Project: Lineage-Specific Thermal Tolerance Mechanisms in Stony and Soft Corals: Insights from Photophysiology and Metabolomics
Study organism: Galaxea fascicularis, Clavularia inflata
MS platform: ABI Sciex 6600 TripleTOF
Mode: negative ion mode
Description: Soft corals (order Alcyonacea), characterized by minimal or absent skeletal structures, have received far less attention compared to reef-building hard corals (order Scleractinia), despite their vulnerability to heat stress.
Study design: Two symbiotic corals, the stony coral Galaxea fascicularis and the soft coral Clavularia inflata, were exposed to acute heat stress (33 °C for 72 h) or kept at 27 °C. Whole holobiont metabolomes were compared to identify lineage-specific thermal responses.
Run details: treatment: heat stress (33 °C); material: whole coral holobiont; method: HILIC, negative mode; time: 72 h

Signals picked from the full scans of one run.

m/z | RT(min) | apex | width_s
1137.649 | 4.34 | 3.2e3 | 4
334.080 | 4.34 | 3.0e3 | 5
647.392 | 4.34 | 2.9e3 | 5
892.578 | 4.34 | 2.7e3 | 3
882.545 | 4.34 | 2.6e3 | 4
102.056 | 4.35 | 9.7e3 | 6
802.394 | 4.35 | 5.2e3 | 6
1036.554 | 4.35 | 3.9e3 | 6
903.496 | 4.35 | 3.6e3 | 6
1153.632 | 4.35 | 3.0e3 | 4
227.139 | 4.36 | 4.4e3 | 12
132.092 | 4.36 | 3.9e3 | 8
518.260 | 4.38 | 6.7e3 | 4
919.474 | 4.38 | 5.4e3 | 5
318.104 | 4.38 | 4.1e3 | 7
786.416 | 4.38 | 3.8e3 | 5
568.237 | 4.38 | 2.9e3 | 6
490.232 | 4.38 | 2.9e3 | 4
669.340 | 4.38 | 2.7e3 | 5
597.323 | 4.40 | 7.0e3 | 4
116.071 | 4.40 | 3.6e3 | 9
368.147 | 4.41 | 3.3e3 | 8
513.302 | 4.41 | 2.3e3 | 4
428.249 | 4.43 | 4.7e3 | 4
220.082 | 4.44 | 1.9e4 | 5
119.035 | 4.44 | 6.6e3 | 6
715.395 | 4.44 | 5.5e3 | 3
310.150 | 4.44 | 3.6e3 | 4
187.072 | 4.44 | 2.9e3 | 9
399.223 | 4.45 | 3.1e3 | 8
715.401 | 4.45 | 3.1e3 | 4
272.099 | 4.46 | 1.5e4 | 8
305.018 | 4.46 | 1.1e4 | 4
515.160 | 4.46 | 4.7e3 | 6
288.076 | 4.47 | 1.8e4 | 8
310.176 | 4.47 | 9.9e3 | 2
231.098 | 4.47 | 8.9e3 | 4
226.083 | 4.47 | 8.1e3 | 8
455.138 | 4.47 | 4.0e3 | 7
514.249 | 4.47 | 3.1e3 | 6
296.097 | 4.47 | 2.3e3 | 3
146.046 | 4.48 | 1.0e4 | 4
159.014 | 4.49 | 7.4e3 | 53
467.132 | 4.49 | 5.8e3 | 4
382.133 | 4.49 | 5.3e3 | 4
430.087 | 4.49 | 4.5e3 | 6
246.063 | 4.49 | 4.2e3 | 6
446.063 | 4.49 | 3.9e3 | 5
316.132 | 4.49 | 3.1e3 | 4
299.005 | 4.49 | 3.0e3 | 20
144.030 | 4.49 | 2.8e3 | 6
303.024 | 4.49 | 2.8e3 | 16
302.027 | 4.49 | 2.8e3 | 16
626.348 | 4.49 | 2.7e3 | 4
483.256 | 4.49 | 2.6e3 | 5
274.097 | 4.49 | 2.6e3 | 9
343.036 | 4.50 | 1.5e4 | 15
317.003 | 4.50 | 1.1e4 | 16
256.059 | 4.50 | 8.5e3 | 4
301.025 | 4.50 | 7.9e3 | 18
236.992 | 4.50 | 6.7e3 | 26
222.098 | 4.50 | 6.0e3 | 5
157.035 | 4.50 | 4.3e3 | 21
517.001 | 4.50 | 4.1e3 | 10
168.066 | 4.50 | 3.6e3 | 34
244.130 | 4.50 | 3.0e3 | 4
483.253 | 4.50 | 3.0e3 | 4
212.082 | 4.50 | 2.6e3 | 8
989.435 | 4.50 | 2.5e3 | 4
501.022 | 4.50 | 2.5e3 | 13
374.991 | 4.51 | 2.9e4 | 15
173.012 | 4.51 | 7.5e3 | 28
301.027 | 4.51 | 7.5e3 | 7
220.995 | 4.52 | 8.5e3 | 23
814.298 | 4.52 | 7.9e3 | 4
459.191 | 4.52 | 7.8e3 | 3
413.203 | 4.52 | 6.7e3 | 4
469.099 | 4.52 | 4.8e3 | 8
182.031 | 4.53 | 8.5e3 | 6
408.197 | 4.53 | 7.2e3 | 4
711.324 | 4.53 | 5.9e3 | 3
207.113 | 4.53 | 5.1e3 | 4
139.026 | 4.53 | 5.1e3 | 8
596.375 | 4.53 | 4.6e3 | 4
632.293 | 4.53 | 4.1e3 | 3
556.309 | 4.53 | 3.6e3 | 3
200.092 | 4.53 | 3.5e3 | 4
336.111 | 4.53 | 3.5e3 | 5
555.313 | 4.53 | 3.5e3 | 4
414.234 | 4.53 | 3.0e3 | 7
504.218 | 4.53 | 2.9e3 | 5
485.270 | 4.53 | 2.6e3 | 5
187.108 | 4.54 | 3.4e4 | 4
365.121 | 4.54 | 1.7e4 | 4
265.118 | 4.54 | 1.2e4 | 4
381.097 | 4.54 | 1.1e4 | 4
158.118 | 4.54 | 6.6e3 | 4
441.117 | 4.54 | 6.0e3 | 4
523.109 | 4.54 | 3.5e3 | 4
515.280 | 4.54 | 3.2e3 | 7
172.134 | 4.54 | 3.1e3 | 4
575.281 | 4.54 | 3.1e3 | 3
663.369 | 4.55 | 5.4e3 | 3
444.243 | 4.55 | 2.8e3 | 6
638.384 | 4.55 | 2.7e3 | 3
686.955 | 4.56 | 7.0e3 | 3
405.176 | 4.56 | 5.6e3 | 3
458.259 | 4.56 | 2.8e3 | 8
815.425 | 4.57 | 1.4e4 | 3
875.446 | 4.57 | 1.4e4 | 3
449.252 | 4.57 | 3.4e3 | 3
400.219 | 4.57 | 2.5e3 | 5
274.993 | 4.58 | 3.2e3 | 16
601.195 | 4.60 | 2.7e3 | 6
174.992 | 4.61 | 2.2e4 | 37
283.078 | 4.61 | 6.9e3 | 11
332.981 | 4.62 | 6.6e3 | 18
691.329 | 4.62 | 5.8e3 | 4
664.192 | 4.62 | 2.8e3 | 6
259.013 | 4.65 | 1.8e4 | 4
148.043 | 4.65 | 7.5e3 | 14
306.032 | 4.65 | 4.4e3 | 9
615.309 | 4.65 | 4.3e3 | 10
290.055 | 4.65 | 4.0e3 | 9
778.335 | 4.65 | 3.8e3 | 3
841.331 | 4.66 | 2.7e3 | 3
395.098 | 4.67 | 3.7e3 | 4
287.172 | 4.67 | 3.3e3 | 4
787.395 | 4.68 | 1.7e4 | 3
847.417 | 4.68 | 1.4e4 | 2
205.064 | 4.68 | 3.2e3 | 4
270.098 | 4.69 | 5.3e3 | 3
236.008 | 4.69 | 4.9e3 | 4
942.420 | 4.69 | 3.0e3 | 4
331.024 | 4.70 | 1.2e4 | 3
309.042 | 4.70 | 7.7e3 | 3
749.386 | 4.70 | 7.1e3 | 4
707.336 | 4.70 | 6.9e3 | 4
359.192 | 4.70 | 5.1e3 | 6
251.986 | 4.70 | 5.0e3 | 4
238.994 | 4.70 | 4.7e3 | 4
956.502 | 4.70 | 4.1e3 | 3
399.224 | 4.70 | 3.9e3 | 4
312.005 | 4.70 | 3.3e3 | 4
494.119 | 4.70 | 3.2e3 | 4
425.110 | 4.70 | 2.8e3 | 7
514.215 | 4.70 | 2.6e3 | 3
327.123 | 4.71 | 1.0e4 | 4
610.058 | 4.71 | 7.5e3 | 4
342.072 | 4.71 | 6.5e3 | 6
79.957 | 4.71 | 4.1e3 | 4
578.033 | 4.71 | 2.6e3 | 3
397.114 | 4.71 | 2.6e3 | 6
300.065 | 4.72 | 1.1e4 | 4
250.038 | 4.72 | 5.6e3 | 5
314.109 | 4.72 | 3.5e3 | 4
268.049 | 4.72 | 3.5e3 | 4
124.007 | 4.73 | 2.4e4 | 4
172.098 | 4.73 | 9.7e3 | 5
141.016 | 4.73 | 5.9e3 | 37
297.112 | 4.73 | 4.7e3 | 4
330.087 | 4.73 | 2.4e3 | 5
246.043 | 4.74 | 4.6e3 | 14
586.319 | 4.75 | 2.9e4 | 3
308.098 | 4.75 | 1.9e4 | 3
189.040 | 4.75 | 9.4e3 | 3
146.045 | 4.75 | 5.9e3 | 3
243.061 | 4.75 | 4.3e3 | 4
199.072 | 4.75 | 3.7e3 | 4
335.136 | 4.75 | 2.8e3 | 3
863.244 | 4.76 | 8.0e3 | 6
372.086 | 4.76 | 6.0e3 | 3
242.052 | 4.76 | 5.4e3 | 14
173.056 | 4.77 | 6.1e3 | 4
1185.662 | 4.77 | 5.8e3 | 3
155.046 | 4.77 | 3.4e3 | 4
230.067 | 4.77 | 2.8e3 | 7
158.045 | 4.78 | 2.7e4 | 4
663.277 | 4.78 | 2.5e4 | 4
338.109 | 4.78 | 9.4e3 | 3
986.517 | 4.78 | 3.0e3 | 3
218.103 | 4.79 | 2.6e4 | 5
328.107 | 4.79 | 4.0e3 | 7
407.145 | 4.79 | 2.7e3 | 3
531.241 | 4.80 | 2.0e4 | 3
426.107 | 4.80 | 6.4e3 | 13
147.030 | 4.80 | 5.6e3 | 5
881.255 | 4.80 | 5.1e3 | 6
444.116 | 4.80 | 5.0e3 | 14
202.053 | 4.80 | 4.6e3 | 41
515.282 | 4.80 | 4.0e3 | 4
300.092 | 4.80 | 3.9e3 | 4
144.030 | 4.80 | 2.6e3 | 11
283.029 | 4.82 | 1.0e4 | 14
237.089 | 4.82 | 8.4e3 | 7
427.123 | 4.82 | 7.8e3 | 6
489.213 | 4.82 | 4.9e3 | 3
547.165 | 4.82 | 3.8e3 | 11
205.053 | 4.82 | 2.3e3 | 7
181.071 | 4.83 | 6.7e3 | 10
296.069 | 4.83 | 2.8e3 | 6
295.060 | 4.84 | 1.7e4 | 4
337.076 | 4.85 | 5.3e3 | 3
670.423 | 4.85 | 2.6e3 | 4
269.113 | 4.85 | 2.4e3 | 4
210.088 | 4.86 | 1.6e4 | 3
264.054 | 4.86 | 6.0e3 | 16
487.248 | 4.86 | 3.3e3 | 6
173.093 | 4.86 | 2.3e3 | 4
61.989 | 4.87 | 2.6e4 | 43
265.147 | 4.87 | 1.6e4 | 23
316.088 | 4.87 | 1.0e4 | 6
289.069 | 4.87 | 9.8e3 | 6
440.144 | 4.87 | 9.7e3 | 5
215.032 | 4.87 | 8.1e3 | 13
416.215 | 4.87 | 5.9e3 | 4
258.083 | 4.87 | 5.5e3 | 7
274.060 | 4.87 | 4.6e3 | 6
291.067 | 4.87 | 4.0e3 | 5
119.034 | 4.87 | 3.2e3 | 14
503.118 | 4.87 | 2.4e3 | 4
278.981 | 4.87 | 2.4e3 | 6
351.079 | 4.87 | 2.4e3 | 3
179.056 | 4.88 | 3.5e4 | 13
313.113 | 4.88 | 1.4e4 | 6
288.119 | 4.88 | 3.3e3 | 4
239.077 | 4.88 | 2.9e3 | 11
116.071 | 4.89 | 3.5e4 | 7
216.033 | 4.89 | 1.2e4 | 8
89.024 | 4.89 | 2.8e3 | 13
523.187 | 4.90 | 2.5e3 | 3
505.144 | 4.91 | 2.9e4 | 4
657.217 | 4.91 | 1.0e4 | 4
686.208 | 4.91 | 4.9e3 | 4
735.322 | 4.91 | 4.5e3 | 4
303.065 | 4.91 | 3.4e3 | 4
716.220 | 4.91 | 2.9e3 | 4
734.229 | 4.91 | 2.4e3 | 5
188.056 | 4.92 | 4.6e3 | 4
144.066 | 4.92 | 4.0e3 | 6
738.268 | 4.93 | 7.3e3 | 3
358.196 | 4.93 | 2.4e3 | 3
132.981 | 4.95 | 2.6e3 | 51
250.083 | 4.96 | 8.2e3 | 5
474.219 | 4.96 | 6.8e3 | 3
602.278 | 4.96 | 5.3e3 | 3
338.128 | 4.96 | 4.7e3 | 4
565.262 | 4.96 | 2.8e3 | 4
208.072 | 4.96 | 2.3e3 | 5
384.086 | 4.97 | 5.2e3 | 12
888.334 | 4.97 | 2.7e3 | 4
186.077 | 4.98 | 3.4e3 | 5
456.292 | 4.99 | 8.2e3 | 4
430.229 | 4.99 | 2.7e3 | 6
405.197 | 5.00 | 6.9e3 | 3
487.249 | 5.00 | 6.4e3 | 4
402.116 | 5.00 | 5.9e3 | 5
158.045 | 5.00 | 4.3e3 | 5
173.056 | 5.00 | 2.9e3 | 4
632.293 | 5.00 | 2.7e3 | 5
295.118 | 5.01 | 3.3e3 | 4
376.154 | 5.03 | 2.4e3 | 3
449.202 | 5.04 | 8.2e3 | 3
114.056 | 5.05 | 1.7e4 | 6
114.936 | 5.05 | 4.0e3 | 89
258.063 | 5.05 | 2.5e3 | 6
412.135 | 5.06 | 5.4e3 | 6
560.218 | 5.06 | 2.5e3 | 4
648.347 | 5.07 | 3.1e4 | 4
806.450 | 5.07 | 1.3e4 | 3
865.260 | 5.07 | 1.2e4 | 6
297.045 | 5.07 | 9.9e3 | 4
649.349 | 5.07 | 9.8e3 | 5
244.093 | 5.07 | 9.7e3 | 4
878.524 | 5.07 | 7.1e3 | 5
214.072 | 5.07 | 4.5e3 | 10
113.024 | 5.07 | 4.4e3 | 4
686.372 | 5.07 | 3.8e3 | 6
827.448 | 5.07 | 2.4e3 | 5
353.989 | 5.09 | 1.2e4 | 3
370.070 | 5.09 | 9.2e3 | 11
223.081 | 5.09 | 5.5e3 | 6
163.060 | 5.10 | 6.1e3 | 5
615.363 | 5.10 | 3.2e3 | 3
629.324 | 5.10 | 3.1e3 | 4
116.930 | 5.11 | 5.4e3 | 50
337.905 | 5.11 | 5.3e3 | 34
194.905 | 5.11 | 2.8e3 | 12
425.111 | 5.12 | 4.8e3 | 7
304.033 | 5.13 | 1.5e4 | 3
642.181 | 5.13 | 5.7e3 | 3
158.082 | 5.14 | 2.5e4 | 4
367.105 | 5.14 | 4.6e3 | 6
172.097 | 5.14 | 3.0e3 | 4
562.244 | 5.14 | 2.5e3 | 4
679.304 | 5.15 | 2.8e4 | 4
468.109 | 5.15 | 2.8e4 | 3
285.134 | 5.15 | 3.4e3 | 2
245.150 | 5.16 | 1.9e4 | 4
455.083 | 5.16 | 1.3e4 | 5
405.113 | 5.16 | 1.1e4 | 4
437.074 | 5.16 | 8.9e3 | 12
259.165 | 5.16 | 6.2e3 | 4
813.409 | 5.16 | 4.3e3 | 4
441.091 | 5.16 | 3.3e3 | 2
454.088 | 5.16 | 2.5e3 | 4
283.117 | 5.16 | 2.5e3 | 4
361.007 | 5.16 | 2.4e3 | 5
879.564 | 5.17 | 1.0e4 | 4
200.092 | 5.17 | 8.9e3 | 4
319.186 | 5.17 | 8.6e3 | 4
321.166 | 5.17 | 5.5e3 | 4
667.137 | 5.17 | 4.4e3 | 4
446.223 | 5.17 | 3.0e3 | 5
316.088 | 5.17 | 2.5e3 | 3
441.141 | 5.18 | 8.9e3 | 3
233.078 | 5.18 | 3.9e3 | 4
440.143 | 5.18 | 3.3e3 | 3
493.206 | 5.18 | 2.6e3 | 5
668.318 | 5.18 | 2.6e3 | 4
429.232 | 5.18 | 2.4e3 | 4
283.029 | 5.19 | 1.2e4 | 7
638.423 | 5.19 | 4.5e3 | 6
442.228 | 5.19 | 4.1e3 | 6
557.363 | 5.19 | 3.9e3 | 3
315.130 | 5.20 | 2.2e4 | 4
514.261 | 5.20 | 1.8e4 | 4
476.235 | 5.20 | 1.7e4 | 4
260.107 | 5.20 | 1.3e4 | 4
628.366 | 5.20 | 7.0e3 | 4
229.083 | 5.20 | 5.6e3 | 8
282.054 | 5.20 | 3.3e3 | 6
387.187 | 5.20 | 2.9e3 | 3
262.093 | 5.20 | 2.7e3 | 9
348.167 | 5.20 | 2.3e3 | 4
167.021 | 5.21 | 6.4e3 | 3
313.113 | 5.21 | 5.5e3 | 6
160.098 | 5.21 | 5.1e3 | 4
211.030 | 5.21 | 3.5e3 | 6
443.242 | 5.21 | 3.5e3 | 5
222.098 | 5.21 | 2.9e3 | 4
503.244 | 5.21 | 2.4e3 | 8
396.126 | 5.22 | 1.4e4 | 5
749.455 | 5.22 | 3.4e3 | 3
144.067 | 5.22 | 2.9e3 | 4
415.127 | 5.23 | 3.9e3 | 3
295.117 | 5.24 | 1.0e4 | 8
200.056 | 5.24 | 4.7e3 | 9
203.067 | 5.24 | 3.6e3 | 4
245.078 | 5.24 | 3.4e3 | 5
485.246 | 5.24 | 3.3e3 | 3
566.258 | 5.24 | 3.3e3 | 4
357.251 | 5.24 | 2.4e3 | 4
251.070 | 5.24 | 2.4e3 | 5
428.141 | 5.25 | 8.5e3 | 4
402.198 | 5.25 | 7.5e3 | 4
381.085 | 5.25 | 7.3e3 | 6
675.377 | 5.25 | 4.3e3 | 5
513.267 | 5.25 | 3.0e3 | 4
543.350 | 5.25 | 2.9e3 | 3
407.000 | 5.25 | 2.8e3 | 3
344.182 | 5.25 | 2.5e3 | 4
488.162 | 5.25 | 2.5e3 | 7
241.012 | 5.25 | 2.4e3 | 4
256.093 | 5.26 | 7.8e3 | 3
548.242 | 5.26 | 4.7e3 | 3
455.084 | 5.27 | 1.3e4 | 4
491.137 | 5.27 | 1.0e4 | 3
216.051 | 5.27 | 3.5e3 | 18
454.089 | 5.27 | 3.4e3 | 4
437.073 | 5.28 | 1.5e4 | 4
429.136 | 5.28 | 1.0e4 | 4
436.078 | 5.28 | 4.4e3 | 4
462.091 | 5.28 | 3.3e3 | 4
635.298 | 5.28 | 2.7e3 | 3
415.120 | 5.29 | 3.1e4 | 3
569.250 | 5.29 | 2.2e4 | 5
300.018 | 5.29 | 6.2e3 | 3
683.281 | 5.29 | 4.9e3 | 4
388.099 | 5.29 | 2.7e3 | 3
629.344 | 5.29 | 2.5e3 | 5
374.204 | 5.30 | 1.3e4 | 3
329.058 | 5.30 | 3.7e3 | 2
611.229 | 5.32 | 1.7e4 | 4
348.055 | 5.32 | 1.6e4 | 3
511.152 | 5.32 | 1.5e4 | 2
641.351 | 5.32 | 7.4e3 | 4
326.077 | 5.32 | 4.4e3 | 3
497.159 | 5.32 | 4.4e3 | 3
235.082 | 5.32 | 2.7e3 | 4
347.059 | 5.32 | 2.3e3 | 4
226.072 | 5.33 | 3.5e4 | 4
527.126 | 5.33 | 2.8e4 | 2
200.093 | 5.33 | 2.4e4 | 4
182.082 | 5.33 | 1.5e4 | 4
167.059 | 5.33 | 1.4e4 | 4
168.066 | 5.33 | 1.1e4 | 4
243.313 | 5.33 | 8.4e3 | 4
270.079 | 5.33 | 6.4e3 | 4
185.069 | 5.33 | 3.5e3 | 3
